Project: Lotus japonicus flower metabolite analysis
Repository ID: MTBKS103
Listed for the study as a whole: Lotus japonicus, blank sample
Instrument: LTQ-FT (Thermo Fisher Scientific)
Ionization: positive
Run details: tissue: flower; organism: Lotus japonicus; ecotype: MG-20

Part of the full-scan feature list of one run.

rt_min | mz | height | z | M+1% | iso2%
14.87 | 664.231 | 2.7e4 | 1 | 29 | -
14.91 | 300.106 | 2.3e4 | - | - | -
14.96 | 284.099 | 3.7e4 | 1 | 11 | -
15.04 | 294.116 | 7.5e4 | - | - | -
15.06 | 207.160 | 2.6e4 | - | - | -
15.13 | 252.217 | 2.5e4 | - | - | -
15.14 | 207.159 | 3.2e4 | - | - | -
15.16 | 296.153 | 2.5e4 | - | - | -
15.18 | 295.150 | 7.5e4 | - | - | -
15.24 | 294.259 | 6.9e4 | - | - | -
15.29 | 207.161 | 3.3e4 | - | - | -
15.47 | 207.161 | 3.6e4 | - | - | -
15.51 | 348.129 | 1.8e4 | 1 | 16 | -
15.66 | 514.694 | 3.1e4 | - | - | -
15.68 | 638.248 | 3.1e4 | - | - | -
15.69 | 265.140 | 4.5e5 | 1 | 10 | 1
15.69 | 517.201 | 7.3e4 | - | - | -
15.70 | 495.219 | 1.8e5 | 1 | 21 | -
15.70 | 512.246 | 1.6e5 | 1 | 19 | -
15.72 | 637.747 | 5.0e4 | - | - | -
15.72 | 761.301 | 4.6e4 | 2 | 65 | -
15.72 | 514.193 | 3.0e4 | - | - | -
15.72 | 293.171 | 2.8e4 | - | - | -
15.78 | 270.095 | 2.0e5 | - | - | -
15.78 | 224.187 | 4.5e4 | - | - | -
15.92 | 286.129 | 2.5e4 | - | - | -
16.04 | 207.160 | 3.4e4 | - | - | -
16.40 | 231.134 | 2.3e4 | 1 | 9 | -
16.40 | 276.192 | 2.1e4 | 1 | 14 | -
16.46 | 207.158 | 2.7e4 | - | - | -
16.72 | 294.264 | 4.6e4 | - | - | -
16.73 | 207.158 | 2.9e4 | - | - | -
16.98 | 252.217 | 1.9e4 | - | - | -
17.17 | 284.111 | 4.6e4 | - | - | -
17.22 | 279.155 | 1.3e5 | 1 | 13 | 1
17.24 | 540.277 | 3.8e4 | 1 | 25 | -
17.24 | 545.232 | 3.2e4 | 1 | 26 | -
17.25 | 240.181 | 2.4e4 | - | - | -
17.27 | 207.160 | 2.4e4 | - | - | -
17.43 | 536.246 | 3.7e4 | 1 | 26 | -
17.43 | 538.193 | 1.8e4 | 2 | 41 | -
17.44 | 277.139 | 1.7e5 | 1 | 11 | -
17.44 | 541.201 | 3.6e4 | 1 | 24 | -
17.53 | 282.095 | 7.0e4 | - | - | -
17.56 | 207.113 | 2.3e4 | - | - | -
17.57 | 425.192 | 1.7e5 | 1 | 21 | -
17.59 | 331.166 | 1.9e4 | - | - | -
17.71 | 342.117 | 2.2e4 | - | - | -
17.77 | 311.074 | 3.4e4 | - | - | -
17.83 | 289.092 | 2.9e4 | 1 | 15 | -
18.00 | 207.159 | 3.4e4 | - | - | -
18.05 | 284.111 | 3.0e4 | - | - | -
18.07 | 240.180 | 7.7e4 | - | - | -
18.13 | 279.155 | 7.8e4 | 1 | 11 | -
18.14 | 439.193 | 6.1e4 | 1 | 18 | -
18.17 | 207.158 | 3.0e4 | - | - | -
18.20 | 538.261 | 2.5e4 | - | - | -
18.22 | 279.090 | 1.4e5 | - | - | -
18.30 | 541.202 | 1.3e5 | - | - | -
18.30 | 538.193 | 3.8e4 | - | - | -
18.31 | 240.181 | 2.0e4 | - | - | -
18.33 | 536.246 | 6.3e5 | - | - | -
18.33 | 667.747 | 5.4e4 | - | - | -
18.33 | 797.301 | 4.6e4 | 2 | 81 | -
18.33 | 519.206 | 3.4e4 | - | - | -
18.33 | 538.252 | 2.5e4 | - | - | -
18.35 | 277.140 | 9.3e5 | 1 | 12 | -
18.35 | 305.171 | 7.2e4 | - | - | -
18.35 | 282.095 | 7.2e4 | - | - | -
18.35 | 1184.517 | 2.0e4 | 2 | 87 | -
18.36 | 1054.460 | 4.4e4 | 2 | 65 | -
18.37 | 519.220 | 3.1e5 | 1 | 24 | -
18.38 | 207.159 | 3.1e4 | - | - | -
18.38 | 537.250 | 1.5e5 | - | - | -
18.38 | 668.249 | 3.2e4 | - | - | -
18.38 | 542.205 | 3.2e4 | - | - | -
18.39 | 1184.008 | 3.2e4 | - | - | -
18.39 | 538.695 | 2.1e4 | - | - | -
18.40 | 260.113 | 5.5e4 | - | - | -
18.40 | 301.140 | 3.5e4 | - | - | -
18.45 | 675.733 | 2.0e4 | - | - | -
18.46 | 408.641 | 3.6e4 | - | - | -
18.56 | 342.176 | 3.3e4 | - | - | -
18.66 | 240.181 | 6.1e4 | - | - | -
18.69 | 294.264 | 3.9e4 | - | - | -
18.72 | 220.118 | 1.0e5 | - | - | -
18.73 | 207.158 | 2.9e4 | - | - | -
18.79 | 277.135 | 1.8e4 | - | - | -
18.85 | 798.304 | 2.0e4 | - | - | -
18.90 | 278.143 | 4.1e5 | - | - | -
18.90 | 282.095 | 1.0e5 | - | - | -
18.93 | 536.246 | 9.3e5 | - | - | -
18.93 | 538.252 | 4.0e4 | - | - | -
18.93 | 546.179 | 2.7e4 | - | - | -
18.94 | 422.166 | 4.9e4 | - | - | -
18.95 | 279.144 | 2.4e4 | - | - | -
18.95 | 539.196 | 1.9e4 | - | - | -
18.96 | 260.114 | 1.9e6 | 1 | 8 | -
18.96 | 277.139 | 1.7e6 | - | - | -
18.96 | 519.219 | 1.6e6 | 1 | 24 | 4
18.96 | 537.250 | 2.1e5 | - | - | -
18.96 | 305.171 | 1.7e5 | 1 | 15 | -
18.97 | 538.695 | 9.4e4 | - | - | -
18.98 | 301.140 | 7.1e4 | - | - | -
18.98 | 1054.460 | 3.5e4 | - | - | -
19.01 | 538.193 | 1.0e5 | - | - | -
19.02 | 541.202 | 1.3e5 | - | - | -
19.02 | 520.210 | 3.1e4 | - | - | -
19.05 | 797.803 | 3.6e4 | - | - | -
19.05 | 1054.962 | 2.5e4 | - | - | -
19.06 | 537.235 | 2.1e4 | - | - | -
19.07 | 667.747 | 5.0e4 | 1 | 23 | -
19.07 | 539.197 | 2.0e4 | - | - | -
19.08 | 542.205 | 3.5e4 | - | - | -
19.11 | 797.301 | 4.4e4 | 1 | 38 | -
19.11 | 668.249 | 2.8e4 | - | - | -
19.27 | 240.181 | 4.2e4 | - | - | -
19.27 | 279.145 | 2.8e4 | - | - | -
19.29 | 207.160 | 3.2e4 | - | - | -
19.30 | 224.187 | 3.8e4 | - | - | -
19.43 | 260.109 | 1.9e5 | - | - | -
19.65 | 261.115 | 2.1e4 | - | - | -
19.76 | 240.180 | 4.1e4 | - | - | -
19.76 | 207.160 | 3.4e4 | - | - | -
20.14 | 252.217 | 2.6e4 | 1 | 6 | -
20.28 | 441.208 | 2.2e4 | 1 | 17 | -
20.30 | 294.264 | 4.5e4 | - | - | -
20.31 | 207.159 | 3.3e4 | - | - | -
20.33 | 240.180 | 3.0e4 | - | - | -
20.54 | 595.145 | 2.0e4 | 1 | 31 | -
20.89 | 240.182 | 1.9e4 | - | - | -
20.96 | 207.159 | 3.3e4 | - | - | -
21.01 | 360.238 | 5.0e4 | 1 | 18 | -
21.02 | 239.149 | 7.2e4 | 1 | 24 | -
21.20 | 285.211 | 3.0e4 | - | - | -
21.21 | 256.175 | 3.6e4 | 1 | 13 | -
21.24 | 284.207 | 1.0e5 | - | - | -
21.61 | 550.712 | 3.2e4 | - | - | -
21.65 | 933.909 | 3.2e4 | - | - | -
21.65 | 811.334 | 1.9e4 | - | - | -
21.66 | 284.111 | 1.3e5 | 1 | 14 | -
21.66 | 803.348 | 7.1e4 | 2 | 78 | -
21.66 | 550.211 | 3.1e4 | - | - | -
21.66 | 680.773 | 2.6e4 | 2 | 64 | -
21.68 | 546.237 | 2.9e4 | - | - | -
21.70 | 542.726 | 3.2e4 | - | - | -
21.72 | 541.281 | 1.5e5 | - | - | -
21.72 | 424.182 | 1.3e5 | 1 | 24 | -
21.73 | 523.251 | 2.7e6 | 1 | 23 | 4
21.73 | 280.159 | 2.0e5 | - | - | -
21.76 | 411.665 | 3.0e4 | - | - | -
21.76 | 262.129 | 2.9e5 | - | - | -
21.76 | 303.155 | 1.9e5 | 1 | 15 | -
21.76 | 524.240 | 7.0e4 | - | - | -
21.76 | 673.288 | 5.9e4 | - | - | -
21.76 | 308.190 | 1.9e4 | - | - | -
21.77 | 281.160 | 6.1e4 | - | - | -
21.77 | 279.155 | 1.7e6 | - | - | -
21.77 | 540.278 | 6.1e5 | - | - | -
21.77 | 542.283 | 2.8e4 | - | - | -
21.78 | 545.233 | 1.2e5 | - | - | -
21.80 | 307.187 | 1.3e5 | - | - | -
21.80 | 542.225 | 6.4e4 | - | - | -
21.81 | 277.140 | 1.8e4 | - | - | -
21.82 | 263.132 | 5.1e4 | - | - | -
21.82 | 672.786 | 9.6e4 | 1 | 37 | -
21.84 | 260.112 | 3.9e4 | - | - | -
21.85 | 550.211 | 3.0e4 | - | - | -
21.85 | 934.412 | 2.7e4 | - | - | -
21.87 | 804.351 | 2.4e4 | - | - | -
21.88 | 385.148 | 2.2e4 | - | - | -
21.89 | 380.192 | 4.8e4 | - | - | -
21.89 | 680.773 | 2.2e4 | - | - | -
21.94 | 280.153 | 1.1e5 | - | - | -
21.97 | 284.207 | 2.1e5 | - | - | -
22.01 | 260.112 | 2.7e4 | - | - | -
22.01 | 409.182 | 2.7e4 | - | - | -
22.04 | 414.137 | 2.3e4 | - | - | -
22.09 | 441.208 | 5.0e4 | 1 | 18 | -
22.11 | 207.158 | 3.1e4 | - | - | -
22.18 | 284.112 | 9.2e4 | - | - | -
22.38 | 284.113 | 9.2e4 | - | - | -
22.52 | 240.179 | 2.0e4 | - | - | -
22.64 | 356.192 | 2.4e4 | 1 | 17 | -
22.67 | 416.140 | 7.3e4 | - | - | -
22.67 | 411.198 | 1.4e5 | 1 | 17 | -
22.68 | 416.153 | 2.7e4 | 1 | 18 | -
22.70 | 207.159 | 4.0e4 | - | - | -
22.77 | 207.158 | 3.6e4 | - | - | -
22.90 | 284.112 | 5.6e4 | - | - | -
22.93 | 474.174 | 5.3e4 | - | - | -
22.95 | 441.208 | 3.6e4 | 1 | 17 | -
22.98 | 789.211 | 3.8e4 | 1 | 38 | 15
23.03 | 382.207 | 4.0e4 | - | - | -
23.16 | 207.160 | 3.3e4 | - | - | -
23.25 | 789.211 | 7.8e4 | 1 | 36 | 10
23.26 | 252.217 | 2.4e4 | - | - | -
23.48 | 301.207 | 3.0e4 | - | - | -
23.50 | 283.175 | 4.7e4 | - | - | -
23.51 | 329.236 | 3.5e4 | - | - | -
23.57 | 305.157 | 5.9e4 | 1 | 11 | -
23.61 | 283.170 | 7.8e4 | - | - | -
23.61 | 300.202 | 1.2e5 | - | - | -
23.61 | 522.182 | 2.7e4 | 1 | 21 | -
23.63 | 328.233 | 1.5e5 | - | - | -
23.71 | 284.181 | 3.2e4 | - | - | -
23.77 | 205.096 | 3.4e5 | - | - | -
23.88 | 205.097 | 2.3e5 | 1 | 13 | -
23.88 | 409.187 | 1.5e5 | 1 | 25 | -
23.90 | 301.207 | 2.3e4 | - | - | -
23.96 | 207.158 | 4.3e4 | - | - | -
24.05 | 205.097 | 3.3e5 | - | - | -
24.13 | 773.216 | 4.4e4 | 1 | 37 | 11
24.21 | 252.217 | 1.9e4 | - | - | -
24.42 | 795.197 | 3.0e4 | - | - | -
24.44 | 773.216 | 1.4e5 | 1 | 36 | 10
24.44 | 773.186 | 1.8e4 | 1 | 35 | -
24.72 | 595.167 | 2.9e4 | - | - | -
24.92 | 207.160 | 3.7e4 | - | - | -
24.99 | 207.158 | 3.5e4 | - | - | -
25.05 | 284.207 | 3.5e4 | - | - | -
25.34 | 252.217 | 2.0e4 | - | - | -
25.36 | 579.151 | 3.1e4 | 1 | 32 | -
25.37 | 240.181 | 2.0e4 | - | - | -
25.65 | 363.140 | 6.2e4 | 1 | 15 | -
25.67 | 249.206 | 7.2e4 | - | - | -
25.69 | 349.183 | 4.5e4 | - | - | -
25.70 | 346.112 | 2.7e4 | - | - | -
25.70 | 313.161 | 1.9e4 | - | - | -
25.72 | 373.263 | 3.3e4 | - | - | -
25.73 | 327.201 | 5.2e4 | 1 | 37 | -
25.75 | 344.228 | 1.9e5 | 1 | 15 | -
25.75 | 372.259 | 1.4e5 | - | - | -
25.82 | 328.204 | 2.5e4 | - | - | -
25.92 | 207.160 | 3.1e4 | - | - | -
26.03 | 328.204 | 3.1e4 | - | - | -
26.11 | 284.206 | 2.9e4 | - | - | -
26.11 | 627.157 | 3.0e4 | 1 | 29 | -
26.46 | 376.161 | 2.0e4 | - | - | -
26.47 | 365.144 | 3.1e4 | - | - | -
26.49 | 346.114 | 6.5e4 | 1 | 16 | -
26.49 | 708.248 | 4.5e4 | 1 | 31 | -
26.50 | 363.140 | 2.3e5 | 1 | 15 | -
26.50 | 368.096 | 3.3e4 | 1 | 15 | -
26.60 | 627.157 | 4.9e4 | 1 | 29 | 6
26.60 | 434.203 | 2.6e4 | 1 | 20 | -
26.62 | 344.134 | 1.9e4 | - | - | -
26.71 | 381.133 | 2.2e4 | - | - | -
26.75 | 789.211 | 3.3e4 | 1 | 31 | -
26.84 | 264.144 | 1.5e5 | 1 | 12 | -
26.84 | 595.167 | 3.3e4 | 1 | 33 | -
26.84 | 286.126 | 2.9e4 | 1 | 33 | -
26.84 | 549.264 | 2.5e4 | 1 | 27 | -
26.84 | 527.282 | 2.0e4 | - | - | -
26.85 | 281.171 | 6.2e4 | - | - | -
27.02 | 207.160 | 3.2e4 | - | - | -
27.03 | 800.184 | 1.8e4 | 1 | 36 | -
27.11 | 207.160 | 3.4e4 | - | - | -
27.13 | 256.175 | 2.0e4 | - | - | -
27.16 | 328.233 | 2.0e4 | - | - | -
27.19 | 406.208 | 2.2e4 | 1 | 20 | -
27.23 | 281.171 | 2.1e4 | 1 | 14 | -
27.25 | 264.144 | 5.7e4 | 1 | 11 | -
27.35 | 398.203 | 2.1e4 | - | - | -
27.47 | 224.187 | 4.2e4 | - | - | -
27.56 | 416.286 | 7.0e4 | 1 | 26 | -
27.58 | 371.228 | 2.0e4 | - | - | -
27.60 | 256.176 | 1.8e4 | - | - | -
27.61 | 388.254 | 1.3e5 | 1 | 20 | -
27.61 | 406.208 | 3.5e4 | 1 | 19 | -
27.62 | 393.211 | 3.1e4 | - | - | -
27.62 | 611.162 | 3.0e4 | 1 | 26 | -
27.63 | 207.161 | 3.1e4 | - | - | -
27.67 | 389.218 | 4.1e4 | - | - | -
27.69 | 258.097 | 2.6e4 | - | - | -
27.72 | 389.217 | 3.0e4 | - | - | -
27.72 | 384.223 | 3.1e4 | 1 | 17 | -
27.90 | 773.188 | 9.3e4 | - | - | -
27.90 | 795.200 | 6.9e4 | - | - | -
28.01 | 300.200 | 3.7e4 | - | - | -
28.03 | 773.217 | 8.6e5 | 1 | 36 | 11
28.03 | 792.192 | 3.1e4 | - | - | -
28.06 | 792.694 | 2.4e4 | 2 | 50 | -
28.07 | 773.188 | 1.1e5 | - | - | -
28.07 | 294.264 | 6.2e4 | - | - | -
28.08 | 796.204 | 3.5e4 | 1 | 23 | -
28.10 | 795.104 | 7.1e4 | - | - | -
28.12 | 256.175 | 2.3e4 | - | - | -
28.21 | 795.163 | 2.0e4 | - | - | -
28.23 | 207.159 | 3.3e4 | - | - | -
28.31 | 344.136 | 2.1e4 | - | - | -
28.31 | 406.208 | 2.5e4 | 1 | 15 | -
28.34 | 404.228 | 4.4e4 | 1 | 19 | -
28.38 | 367.102 | 3.9e4 | - | - | -
28.40 | 370.107 | 1.1e5 | - | - | -
28.41 | 370.112 | 1.1e5 | - | - | -
28.44 | 321.118 | 2.0e4 | - | - | -
28.45 | 370.105 | 1.5e5 | - | - | -
28.45 | 365.156 | 5.4e5 | 1 | 15 | -
28.45 | 717.235 | 4.9e4 | - | - | -
28.46 | 540.662 | 3.5e4 | - | - | -
28.47 | 712.280 | 1.3e5 | 1 | 33 | 8
28.47 | 348.129 | 1.1e5 | 1 | 15 | -
28.47 | 393.187 | 3.1e4 | 1 | 16 | -
28.52 | 207.158 | 2.9e4 | - | - | -
28.58 | 611.162 | 1.1e5 | 1 | 29 | 6
28.68 | 224.185 | 4.0e4 | - | - | -
28.73 | 406.208 | 2.2e4 | 1 | 18 | -
28.79 | 252.217 | 2.0e4 | - | - | -
28.88 | 845.237 | 5.5e4 | 1 | 38 | 13
29.06 | 556.240 | 3.9e4 | 1 | 29 | -
29.06 | 365.156 | 3.1e4 | 1 | 14 | -
29.12 | 284.207 | 3.1e4 | - | - | -
29.18 | 432.282 | 6.6e4 | 1 | 20 | -
29.18 | 460.313 | 2.4e4 | - | - | -
29.19 | 271.189 | 2.7e4 | - | - | -
29.21 | 207.158 | 3.4e4 | - | - | -
29.25 | 460.219 | 9.5e4 | 1 | 25 | -
29.26 | 779.205 | 7.2e4 | - | - | -
29.27 | 780.172 | 3.1e4 | - | - | -
29.27 | 300.203 | 3.0e4 | - | - | -
29.27 | 1154.308 | 2.3e4 | - | - | -
29.33 | 780.209 | 2.6e4 | - | - | -
29.34 | 256.178 | 2.1e4 | - | - | -
29.36 | 207.158 | 4.1e4 | - | - | -
29.36 | 776.197 | 3.6e4 | 2 | 74 | -
29.37 | 433.114 | 2.2e4 | - | - | -
29.38 | 224.187 | 4.1e4 | - | - | -
29.41 | 757.222 | 1.6e6 | 1 | 34 | 9
29.41 | 266.233 | 4.0e4 | - | - | -
29.43 | 802.282 | 2.0e4 | - | - | -
29.45 | 759.200 | 1.9e4 | - | - | -
29.48 | 370.172 | 3.7e4 | - | - | -
29.59 | 374.145 | 7.9e4 | 1 | 17 | -
29.59 | 379.101 | 1.8e4 | - | - | -
29.70 | 743.206 | 3.9e4 | 1 | 35 | -
29.77 | 207.159 | 3.6e4 | - | - | -
29.90 | 370.171 | 2.7e4 | 1 | 13 | -
29.92 | 240.182 | 1.8e4 | - | - | -
29.94 | 263.149 | 1.8e4 | - | - | -
29.99 | 886.264 | 3.8e4 | 1 | 45 | 12
29.99 | 903.290 | 2.5e4 | 1 | 45 | 13
29.99 | 908.246 | 2.2e4 | 1 | 35 | 12
30.14 | 328.233 | 1.9e4 | 1 | 13 | -
30.16 | 829.244 | 4.0e4 | 1 | 35 | 10
30.19 | 207.158 | 4.3e4 | - | - | -
30.30 | 500.071 | 3.0e4 | - | - | -
30.31 | 503.081 | 4.8e4 | 1 | 18 | -
30.38 | 207.160 | 3.8e4 | - | - | -
30.40 | 1441.186 | 3.2e4 | - | - | -
30.41 | 1441.293 | 5.3e4 | 1 | 69 | -
30.42 | 961.193 | 3.4e5 | - | - | -
30.42 | 963.200 | 5.4e4 | 1 | 28 | -
30.43 | 526.157 | 1.8e4 | - | - | -
30.46 | 481.098 | 1.4e6 | 1 | 23 | 4
30.46 | 962.155 | 2.4e4 | - | - | -
30.47 | 319.045 | 2.0e4 | - | - | -
30.48 | 962.197 | 1.6e5 | - | - | -
30.55 | 740.120 | 2.9e4 | 2 | 45 | -
30.55 | 983.176 | 6.0e4 | 1 | 45 | 13
30.57 | 224.185 | 5.3e4 | - | - | -
30.57 | 503.082 | 4.6e4 | - | - | -
30.59 | 476.308 | 2.3e4 | 1 | 24 | -
30.60 | 301.051 | 4.7e4 | - | - | -
30.63 | 249.206 | 5.7e4 | - | - | -
30.67 | 207.161 | 3.5e4 | - | - | -
30.71 | 224.185 | 4.3e4 | - | - | -
30.73 | 267.237 | 2.0e4 | - | - | -
30.81 | 1220.216 | 1.9e4 | - | - | -
30.82 | 1441.195 | 3.6e4 | - | - | -
30.83 | 962.197 | 9.5e4 | - | - | -
30.84 | 481.098 | 1.2e6 | 1 | 24 | 3
30.85 | 963.200 | 3.3e4 | 1 | 29 | -
30.87 | 1441.294 | 6.4e4 | - | - | -
30.87 | 1443.300 | 2.1e4 | 1 | 36 | -
30.89 | 1442.296 | 4.2e4 | - | - | -
30.91 | 961.194 | 2.1e5 | - | - | -
30.94 | 249.206 | 7.2e4 | - | - | -
30.97 | 319.047 | 3.8e4 | - | - | -
30.97 | 1460.271 | 2.4e4 | - | - | -
31.00 | 1220.218 | 2.2e4 | 1 | 35 | -
31.00 | 983.175 | 5.2e4 | 1 | 46 | 14
31.00 | 500.073 | 1.8e4 | - | - | -
31.12 | 595.167 | 2.4e4 | 1 | 29 | -
31.20 | 344.228 | 2.2e4 | - | - | -
31.25 | 207.160 | 3.2e4 | - | - | -
31.37 | 207.159 | 3.9e4 | - | - | -
31.38 | 218.104 | 1.8e4 | - | - | -
31.43 | 207.157 | 4.9e4 | - | - | -
31.44 | 480.169 | 6.3e4 | 1 | 24 | 4
31.44 | 843.259 | 2.5e4 | 1 | 37 | -
31.45 | 727.210 | 8.1e4 | 1 | 35 | 9
31.50 | 256.176 | 1.9e4 | - | - | -
31.56 | 240.180 | 1.8e4 | - | - | -
31.58 | 657.168 | 4.5e4 | 1 | 29 | -
31.70 | 633.129 | 3.9e4 | - | - | -
31.70 | 1221.320 | 3.3e4 | 1 | 58 | 23
31.71 | 207.160 | 2.8e4 | - | - | -
31.71 | 611.162 | 2.4e5 | 1 | 29 | 7
31.73 | 633.145 | 2.4e4 | - | - | -
